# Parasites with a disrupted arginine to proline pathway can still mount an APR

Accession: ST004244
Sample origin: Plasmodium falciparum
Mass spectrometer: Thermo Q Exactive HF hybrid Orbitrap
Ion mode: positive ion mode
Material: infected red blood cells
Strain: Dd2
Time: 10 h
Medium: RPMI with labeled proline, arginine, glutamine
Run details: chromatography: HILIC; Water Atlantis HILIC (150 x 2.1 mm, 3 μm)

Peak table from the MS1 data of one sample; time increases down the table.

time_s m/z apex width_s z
681 118.086 1.4e6 2 -
681 206.055 7.6e5 2 -
681 247.166 4.8e5 71 -
682 158.027 1.8e6 2 -
682 84.960 6.6e5 9 -
682 129.102 1.1e6 2 -
682 187.225 1.6e6 2 -
683 130.159 7.6e5 2 1
683 118.086 1.4e6 2 -
683 147.162 6.2e5 2 -
683 141.000 7.1e5 3 -
683 72.081 5.6e5 7 -
684 199.189 4.8e5 2 1
684 125.986 1.7e6 4 -
684 102.128 5.9e5 2 -
685 129.139 2.5e6 7 -
685 118.086 1.4e6 5 -
685 172.133 1.0e6 7 -
685 130.159 8.5e5 7 -
685 72.081 4.8e5 3 1
685 144.982 3.8e5 7 -
685 190.163 1.3e6 1 -
685 158.027 2.1e6 5 -
685 118.065 5.6e5 3 -
686 102.128 5.9e5 2 -
686 163.133 4.2e5 4 -
686 184.068 4.4e5 6 -
686 187.225 1.7e6 9 -
686 184.077 5.4e5 8 -
687 190.163 1.9e6 2 1
687 367.138 8.4e5 10 -
687 184.078 5.1e5 10 -
687 197.173 4.4e5 11 1
687 195.087 3.7e5 17 -
687 199.188 5.1e5 2 -
687 125.986 1.7e6 1 1
689 199.188 5.7e5 6 -
689 172.133 9.3e5 2 -
689 158.027 2.1e6 3 -
689 102.128 6.9e5 6 -
